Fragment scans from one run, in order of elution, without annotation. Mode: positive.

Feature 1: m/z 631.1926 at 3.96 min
strong (>30%): 357.0685 358.0692 372.1024 373.0997 374.0953 631.1905
medium (5-30%): 223.0641 356.0698 371.1085 596.1544

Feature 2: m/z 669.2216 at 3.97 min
strong (>30%): 669.2175
medium (5-30%): 59.0633 219.1754 279.0920 652.3735
weak (<5%): 413.2705 414.2760 596.3594 596.3714 609.2556

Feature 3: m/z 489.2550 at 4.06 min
strong (>30%): 317.1056 489.2546
medium (5-30%): 99.0912 160.9907 204.9782 273.1190 377.1298
weak (<5%): 169.0890 265.0037 454.3469

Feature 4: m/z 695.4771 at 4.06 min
strong (>30%): 219.1728 678.4542 695.4737
medium (5-30%): 460.2845 580.5291 622.3928 635.1984
weak (<5%): 242.1067 580.5613

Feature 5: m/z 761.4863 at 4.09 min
strong (>30%): 219.1743 761.4852
medium (5-30%): 744.4587
weak (<5%): 179.1064 184.0724 688.4017

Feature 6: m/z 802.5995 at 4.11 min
strong (>30%): 392.2897 393.2913 394.2951 413.2670
medium (5-30%): 149.0225 150.0264 184.0725 391.2834 395.2972 784.5414

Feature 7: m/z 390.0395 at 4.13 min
strong (>30%): 149.0220 279.1589 355.3167 372.3221 373.3220 373.3386
medium (5-30%): 253.2198 311.2916 349.0552 355.2736

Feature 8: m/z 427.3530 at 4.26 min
strong (>30%): 409.3570 427.3576
medium (5-30%): 105.0272 185.1209 343.2661 392.3607 410.3132 410.4033
weak (<5%): 217.1956 383.1862

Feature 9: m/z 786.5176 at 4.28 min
strong (>30%): 786.5214
medium (5-30%): 184.0735
weak (<5%): 59.0622 332.1638 350.1807 522.3611 568.3413 601.4980 727.4493 768.5580

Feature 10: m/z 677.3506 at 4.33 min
strong (>30%): 677.3486
medium (5-30%): 59.0626
weak (<5%): 184.0708 399.3062 573.2198 579.5274 595.2850 617.1947 617.2449 617.2877

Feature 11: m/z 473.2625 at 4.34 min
strong (>30%): 413.2703 473.2644
medium (5-30%): 59.0624 414.2739
weak (<5%): 88.1113 301.1434 301.1575 415.2560 415.2805 438.3654

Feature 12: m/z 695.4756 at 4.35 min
strong (>30%): 219.1737 695.4774
medium (5-30%): 580.5358
weak (<5%): 59.0635 163.1104 566.3095 583.2686 622.3914 639.3365 678.4916

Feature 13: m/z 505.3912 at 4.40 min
strong (>30%): 59.0602 149.0207
medium (5-30%): 165.0869

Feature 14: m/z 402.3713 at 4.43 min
strong (>30%): 367.3328 385.3472
medium (5-30%): 88.1109 159.1137 296.9641 301.1397 342.0999 384.3221 384.3504 385.2987

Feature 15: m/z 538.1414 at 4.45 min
strong (>30%): 223.0615 281.0529 521.1182 538.1481
medium (5-30%): 207.0309 297.0832 299.0638 415.0370 503.0990 521.3778

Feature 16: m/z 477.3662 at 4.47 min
strong (>30%): 59.0628 477.3678
medium (5-30%): 436.3043 460.2776
weak (<5%): 86.0705 376.2875 376.3032 391.2825 436.3385 459.3373

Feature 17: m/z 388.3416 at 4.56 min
strong (>30%): 129.0536 371.3167
medium (5-30%): 101.0572 111.0431 147.0640 241.1805 259.1916 371.2238 371.2761 388.3431

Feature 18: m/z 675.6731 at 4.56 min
strong (>30%): 338.3393 675.6698
medium (5-30%): 184.0723 186.0812 285.1697 321.3150 397.2875
weak (<5%): 163.1456 303.3076

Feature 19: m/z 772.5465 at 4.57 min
strong (>30%): 772.5475
medium (5-30%): 184.0722 754.5380
weak (<5%): 589.4751 597.4874 613.4985 631.4902 654.4126 738.4991

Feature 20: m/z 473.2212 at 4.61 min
strong (>30%): 417.1601 473.2237
medium (5-30%): 147.0201 361.0968
weak (<5%): 147.1162 165.0307 229.0013 305.0341 361.1928

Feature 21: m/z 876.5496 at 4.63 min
strong (>30%): 577.5179 603.5332
medium (5-30%): 59.0631 184.0728 577.5604 605.5508 816.4702 858.6068 859.6410 859.7651

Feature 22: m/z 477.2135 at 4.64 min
strong (>30%): 335.1772 417.1563
medium (5-30%): 59.0627 215.1432 223.0516 271.2036 279.1136 305.0335 361.0972
weak (<5%): 243.1738

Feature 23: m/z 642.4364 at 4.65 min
strong (>30%): 625.3237 625.4161 642.4342
medium (5-30%): 119.0834 385.2890 505.3493 512.1913 513.1843 568.2634 624.3257

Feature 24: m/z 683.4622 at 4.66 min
strong (>30%): 623.3165
medium (5-30%): 510.1914 511.1913 566.2554 567.2562 622.3159
weak (<5%): 624.4374 643.2983

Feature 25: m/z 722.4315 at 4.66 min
strong (>30%): 621.3119 722.4288
medium (5-30%): 102.1285
weak (<5%): 101.1078 509.1836 565.2498

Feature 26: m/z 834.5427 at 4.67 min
strong (>30%): 834.5538
medium (5-30%): 621.3108 771.5187 771.5482 816.5673 817.5411
weak (<5%): 219.1724 464.3194 533.3928 799.5288

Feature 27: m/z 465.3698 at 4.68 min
strong (>30%): 322.3161 412.3492 448.1702 448.2499 448.4123
medium (5-30%): 74.1010 405.2903 430.2482

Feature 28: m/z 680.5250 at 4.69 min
strong (>30%): 59.0626 621.3110
medium (5-30%): 184.0721 509.1851 565.2482 622.3142 680.5241
weak (<5%): 60.0655 453.1217 678.1943

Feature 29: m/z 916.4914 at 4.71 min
strong (>30%): 621.3126 638.3373
medium (5-30%): 565.2482 916.4933
weak (<5%): 509.1862

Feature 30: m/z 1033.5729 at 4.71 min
strong (>30%): 413.2652 643.2909 1033.5695
medium (5-30%): 412.4110 413.4142

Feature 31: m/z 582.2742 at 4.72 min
strong (>30%): 565.2516
medium (5-30%): 413.3267 431.3369 453.1258 509.1851 563.4659 565.4111 582.2776
weak (<5%): 129.0572 223.0521

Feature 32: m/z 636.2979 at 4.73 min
strong (>30%): 621.3068
medium (5-30%): 184.0726 495.4442 619.2841 621.3328
weak (<5%): 509.1793

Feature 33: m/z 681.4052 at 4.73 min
strong (>30%): 509.1860 565.2485 621.3105
medium (5-30%): 335.1779 453.1234 622.3174
weak (<5%): 223.0520 271.2056 279.1148

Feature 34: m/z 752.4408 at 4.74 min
strong (>30%): 132.1389 752.4411
medium (5-30%): 184.0734
weak (<5%): 132.1139 185.0751 478.3362 734.5226 750.1691

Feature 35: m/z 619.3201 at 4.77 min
strong (>30%): 478.4298
medium (5-30%): 265.1039 337.1679 509.1807 565.2424 584.2349
weak (<5%): 59.0656 478.4679 533.2106 602.4628

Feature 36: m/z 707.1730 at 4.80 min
strong (>30%): 707.1730
medium (5-30%): 621.3129
weak (<5%): 86.0710 184.0728 360.0660 373.1007 374.1005 429.2422 433.0867 672.1775

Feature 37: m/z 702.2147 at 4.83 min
strong (>30%): 184.0732 355.0675 371.1036 445.1208 702.2161
medium (5-30%): 223.0645 281.0505 341.0185 429.0913 667.1789

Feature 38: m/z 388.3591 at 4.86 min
strong (>30%): 129.0543 371.3175 388.3573
medium (5-30%): 101.0606 111.0439 147.0632 241.1768 259.1929 371.2283
weak (<5%): 105.0703

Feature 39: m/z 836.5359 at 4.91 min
strong (>30%): 337.2769 836.5422
medium (5-30%): 361.2734 385.2756 783.4838 783.5137 801.5096 819.5178
weak (<5%): 219.1750 651.5525

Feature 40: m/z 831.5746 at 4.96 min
strong (>30%): 413.2650 441.2975 831.5648
weak (<5%): 184.0703 219.1719 590.2573 702.4033 758.4601 772.4756 773.5753

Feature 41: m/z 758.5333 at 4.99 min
strong (>30%): 758.5414
medium (5-30%): 184.0752 573.4951 599.5074 617.5162
weak (<5%): 337.2703 573.4781 617.5404 740.5168 740.5473

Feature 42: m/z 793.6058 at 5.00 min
strong (>30%): 793.5996
medium (5-30%): 184.0732
weak (<5%): 431.2196 457.2448 610.4506 758.5041 758.5385 775.5883 776.5038 776.5377

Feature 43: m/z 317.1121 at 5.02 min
strong (>30%): 317.1160
medium (5-30%): 256.9598
weak (<5%): 59.0583 258.2488

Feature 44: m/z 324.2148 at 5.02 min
strong (>30%): 149.0242 279.1587
medium (5-30%): 86.0979 198.1151 205.0850 271.2304 289.1685 307.2293 307.2664

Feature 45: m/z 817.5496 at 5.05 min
strong (>30%): 688.3970 817.5491
medium (5-30%): 163.1118 219.1742 364.1878 470.2305 526.2919 632.3286 744.4586 800.5202

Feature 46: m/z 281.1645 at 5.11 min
strong (>30%): 149.0224 150.0265 151.0286
medium (5-30%): 206.0884 207.0918 281.1663
weak (<5%): 121.0266 123.0342

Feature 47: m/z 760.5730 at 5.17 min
strong (>30%): 702.5088 760.5807
medium (5-30%): 184.0729 601.5258
weak (<5%): 619.5289 700.4855

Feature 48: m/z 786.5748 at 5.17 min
strong (>30%): 728.5223
medium (5-30%): 184.0728 701.5008
weak (<5%): 768.5505

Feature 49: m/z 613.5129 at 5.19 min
strong (>30%): 335.1210 613.5193
medium (5-30%): 59.0629 413.2506 578.5250

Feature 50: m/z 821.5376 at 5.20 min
strong (>30%): 339.2895 385.2729 821.5439
medium (5-30%): 219.1708
weak (<5%): 184.0714 293.2254 431.2300 748.4697 803.5781 804.5217

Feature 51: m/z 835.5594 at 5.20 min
strong (>30%): 835.5604
medium (5-30%): 219.1755 364.1856 526.2921 582.3515 777.5810
weak (<5%): 308.1230 336.1919 688.3937 750.4925

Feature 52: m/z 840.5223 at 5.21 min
strong (>30%): 840.5306
medium (5-30%): 339.2884 340.2911 341.2946 385.2743 386.2749 387.2794 805.5219 823.5363
weak (<5%): 822.5734

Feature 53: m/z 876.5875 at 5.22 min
strong (>30%): 599.5024 876.5855
medium (5-30%): 577.5165 859.5393
weak (<5%): 59.0619 377.3050 385.2755 603.5347

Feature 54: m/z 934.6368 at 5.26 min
strong (>30%): 934.6411
medium (5-30%): 527.3005 581.2368 637.3029 675.3522 693.3654 731.4168 749.4290 805.4865
weak (<5%): 471.2356

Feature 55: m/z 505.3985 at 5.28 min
strong (>30%): 505.4059
medium (5-30%): 59.0624 364.2837

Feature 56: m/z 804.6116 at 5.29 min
strong (>30%): 804.6107
medium (5-30%): 184.0730
weak (<5%): 339.2878 413.2602 414.2675 663.5293 704.5214 786.5115 786.6080 802.1120

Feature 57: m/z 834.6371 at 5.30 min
strong (>30%): 649.5197 776.5760
medium (5-30%): 834.6486
weak (<5%): 184.0725 817.5184

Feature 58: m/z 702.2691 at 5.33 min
strong (>30%): 184.0739
medium (5-30%): 185.0768 699.5370
weak (<5%): 677.5618 684.5632

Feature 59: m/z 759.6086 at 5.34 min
strong (>30%): 184.0730 699.5353 701.5582
medium (5-30%): 364.2930 574.4944 600.5170 618.5186 640.4487 699.5669 705.5407

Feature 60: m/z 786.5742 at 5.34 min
strong (>30%): 728.5233 786.5756
medium (5-30%): 184.0725 601.5106 645.5509
weak (<5%): 768.5489

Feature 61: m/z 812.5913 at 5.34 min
strong (>30%): 754.5375 812.5941
medium (5-30%): 184.0733 727.5117
weak (<5%): 313.2663 599.5091 627.5432 727.4871 794.5760

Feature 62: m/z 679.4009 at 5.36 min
strong (>30%): 184.0735 185.0762
medium (5-30%): 186.0782

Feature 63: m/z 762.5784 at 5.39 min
strong (>30%): 704.5239 762.5762
medium (5-30%): 184.0726

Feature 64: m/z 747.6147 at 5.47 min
strong (>30%): 689.5579
medium (5-30%): 184.0734 575.5055
weak (<5%): 301.1423

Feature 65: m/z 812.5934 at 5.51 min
strong (>30%): 754.5400
medium (5-30%): 184.0734 627.5270
weak (<5%): 625.5227 626.5244

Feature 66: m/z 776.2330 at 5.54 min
strong (>30%): 371.1001 776.2307
medium (5-30%): 281.0526 355.0693 429.0897 445.1231 503.1080 593.4548 730.5364 741.1985

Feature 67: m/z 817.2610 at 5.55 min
strong (>30%): 219.1742 730.5394 744.4597 817.2648
medium (5-30%): 308.1236 339.2896 340.2928 363.2901 364.2931 800.5489

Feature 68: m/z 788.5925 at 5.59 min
strong (>30%): 730.5391
medium (5-30%): 184.0729 788.5937

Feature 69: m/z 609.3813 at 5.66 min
strong (>30%): 609.3769
medium (5-30%): 59.0630 549.5485 591.5244 592.4567

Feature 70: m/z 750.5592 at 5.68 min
strong (>30%): 750.5582
medium (5-30%): 184.0732 609.4903
weak (<5%): 339.2883 340.2939 476.3174 565.5096 692.5331 692.5735 732.5573

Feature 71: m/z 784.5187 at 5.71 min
strong (>30%): 184.0724 219.1739 599.5031 643.4698 643.5176 766.5428
medium (5-30%): 185.0751 186.0784 625.5165 741.4560

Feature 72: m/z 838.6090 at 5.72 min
strong (>30%): 780.5557 838.6060
medium (5-30%): 184.0722

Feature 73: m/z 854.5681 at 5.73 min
strong (>30%): 854.5710
medium (5-30%): 184.0730 577.5171
weak (<5%): 837.5504

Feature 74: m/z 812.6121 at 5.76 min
strong (>30%): 627.5327 671.5037
medium (5-30%): 754.5421
weak (<5%): 184.0744

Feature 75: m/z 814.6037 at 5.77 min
strong (>30%): 756.5559 814.6072
medium (5-30%): 184.0726

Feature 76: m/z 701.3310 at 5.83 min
strong (>30%): 560.4829
medium (5-30%): 184.0730 286.2467 559.4490 559.4766 560.4275 560.4576 575.4949 575.5159 683.5399

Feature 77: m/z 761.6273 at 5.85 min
strong (>30%): 703.5760
medium (5-30%): 184.0732
weak (<5%): 576.5076

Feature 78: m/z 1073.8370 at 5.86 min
strong (>30%): 1073.8353
medium (5-30%): 703.5742 704.5718 706.5389
weak (<5%): 184.0733 708.5098 722.5435 722.5593 726.5626 729.5236

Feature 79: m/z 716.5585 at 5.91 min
strong (>30%): 518.4907 575.4960 698.5634
medium (5-30%): 184.0730 264.2687 536.5085 554.5149 573.4844 574.4908
weak (<5%): 706.5504

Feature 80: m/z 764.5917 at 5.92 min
strong (>30%): 706.5395
medium (5-30%): 184.0732 623.5045 764.5875

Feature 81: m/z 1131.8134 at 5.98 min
strong (>30%): 754.5424 778.5419 1131.8047
medium (5-30%): 732.5522 755.5502 779.5704
weak (<5%): 695.4630 719.4690 732.5775 752.5853

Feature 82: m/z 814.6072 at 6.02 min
strong (>30%): 756.5554
medium (5-30%): 184.0740 628.5458 629.5440

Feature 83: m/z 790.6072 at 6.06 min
strong (>30%): 732.5549
medium (5-30%): 184.0729 790.6072

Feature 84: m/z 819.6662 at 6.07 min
strong (>30%): 732.5523
medium (5-30%): 184.0720 819.6541

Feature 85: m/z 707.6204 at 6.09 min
strong (>30%): 184.0730 185.0762
medium (5-30%): 186.0769

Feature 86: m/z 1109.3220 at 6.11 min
strong (>30%): 732.5562 754.5402 1109.3215
medium (5-30%): 184.0739 695.4645 705.5904 720.5512 733.5562 755.5414
weak (<5%): 571.4648

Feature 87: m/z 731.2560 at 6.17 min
strong (>30%): 184.0734
medium (5-30%): 185.0780

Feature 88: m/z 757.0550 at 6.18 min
strong (>30%): 184.0733 755.5469
medium (5-30%): 695.4764 732.5604 733.5574 754.5305 757.0563
weak (<5%): 185.0751 571.4783 721.4705

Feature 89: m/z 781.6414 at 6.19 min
strong (>30%): 184.0734 598.4906 722.4788
medium (5-30%): 146.9809 576.5096 592.5395 597.4833 721.4819 758.5742

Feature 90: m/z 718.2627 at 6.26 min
strong (>30%): 577.5109
medium (5-30%): 184.0730 575.5033 576.5076

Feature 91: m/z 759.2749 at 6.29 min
strong (>30%): 184.0729 185.0756
medium (5-30%): 124.9998 757.1493
weak (<5%): 86.0977

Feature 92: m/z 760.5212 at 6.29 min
strong (>30%): 184.0732 185.0762
medium (5-30%): 186.0775 758.1500
weak (<5%): 125.0001

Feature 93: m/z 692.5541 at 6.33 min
strong (>30%): 551.4944 692.5534
medium (5-30%): 184.0731 550.4927
weak (<5%): 549.4959 577.5141

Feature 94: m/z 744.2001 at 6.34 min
strong (>30%): 184.0728 575.5056 601.5129 602.5173 603.5217
medium (5-30%): 311.2550 313.2790 314.2643 315.2810 600.5073

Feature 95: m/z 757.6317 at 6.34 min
strong (>30%): 184.0735
medium (5-30%): 185.0747 746.5748

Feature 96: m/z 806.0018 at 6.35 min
strong (>30%): 747.5735
medium (5-30%): 184.0729 649.5233 746.5643 747.4963 784.5893 785.5910 786.5930
weak (<5%): 623.5005 748.5843

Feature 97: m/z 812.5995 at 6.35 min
strong (>30%): 627.5356 812.5976
medium (5-30%): 184.0732 671.5021 769.4830
weak (<5%): 185.0762 186.0778 341.3065 649.5222

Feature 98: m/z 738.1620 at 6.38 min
strong (>30%): 575.4968 576.5325 597.4905 695.4808
medium (5-30%): 164.0147 184.0745 597.4680

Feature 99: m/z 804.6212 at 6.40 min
strong (>30%): 746.5692
medium (5-30%): 184.0730 649.5229

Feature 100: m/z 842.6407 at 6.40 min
strong (>30%): 784.5859
medium (5-30%): 184.0729 842.6379

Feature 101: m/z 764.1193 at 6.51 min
strong (>30%): 579.5387 623.5013 734.5753
medium (5-30%): 184.0735 478.3326 551.5120 721.4713 736.5629
weak (<5%): 185.0760 721.4509

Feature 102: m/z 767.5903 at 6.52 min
strong (>30%): 626.5237
medium (5-30%): 339.2905 340.2941 625.5213

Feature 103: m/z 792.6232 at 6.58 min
strong (>30%): 651.5342
medium (5-30%): 184.0728 734.5671
weak (<5%): 365.3058 607.5574

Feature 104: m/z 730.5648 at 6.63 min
strong (>30%): 589.5190

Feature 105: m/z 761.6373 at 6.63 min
strong (>30%): 184.0723 185.0745
medium (5-30%): 124.9996 184.8562 184.9613 759.1586
weak (<5%): 86.0976 496.3406 497.3424 578.5223

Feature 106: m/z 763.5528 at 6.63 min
strong (>30%): 184.0729 185.0760 186.0774
medium (5-30%): 187.0798 761.1573
weak (<5%): 124.9989

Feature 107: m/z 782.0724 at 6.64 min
strong (>30%): 184.0737 599.5090 723.4940 760.5795 761.5966
medium (5-30%): 599.4874 723.4725 723.5266 762.6003 762.6241

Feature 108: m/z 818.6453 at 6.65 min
strong (>30%): 760.5886
medium (5-30%): 184.0729 818.6375

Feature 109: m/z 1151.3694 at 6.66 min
strong (>30%): 760.5867 782.5730 1151.3590
medium (5-30%): 184.0743 599.5020 723.5101 783.5679
weak (<5%): 748.5797 761.5817

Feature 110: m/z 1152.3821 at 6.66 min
strong (>30%): 760.5888 761.5912 782.5665 783.5696 784.5742 1152.3656
medium (5-30%): 184.0733 723.4885 762.5958
weak (<5%): 600.4890

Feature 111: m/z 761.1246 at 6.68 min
strong (>30%): 184.0722
medium (5-30%): 124.9993 185.0749
weak (<5%): 86.0969

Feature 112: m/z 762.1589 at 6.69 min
strong (>30%): 184.0724
medium (5-30%): 185.0753 186.0771
weak (<5%): 124.9991

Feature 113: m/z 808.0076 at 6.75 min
strong (>30%): 184.0732 625.5147 749.5239 786.5981 787.6056 788.6038
medium (5-30%): 146.9815 603.5373 625.5491 749.4858

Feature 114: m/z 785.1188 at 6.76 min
strong (>30%): 184.0728
medium (5-30%): 782.5641 783.5687
weak (<5%): 185.0780 760.5786

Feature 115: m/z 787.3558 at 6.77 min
strong (>30%): 184.0726
medium (5-30%): 124.9999 185.0750 785.0920
weak (<5%): 86.0975 184.9616 522.3553 523.3588

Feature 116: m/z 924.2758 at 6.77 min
strong (>30%): 924.2752
medium (5-30%): 281.0500 341.0197 355.0721 371.1019 429.0914 445.1234 787.6087 889.2250
weak (<5%): 889.2596

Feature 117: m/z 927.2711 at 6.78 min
strong (>30%): 927.2763
medium (5-30%): 355.0660 357.0681 372.1064 373.1058 430.0971 431.0757 432.0824 786.6126 892.2303

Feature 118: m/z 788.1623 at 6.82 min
strong (>30%): 184.0727
medium (5-30%): 124.9997 185.0758
weak (<5%): 186.0773 785.0827

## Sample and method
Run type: pooled QC
Method: positive mode QTOF
Project: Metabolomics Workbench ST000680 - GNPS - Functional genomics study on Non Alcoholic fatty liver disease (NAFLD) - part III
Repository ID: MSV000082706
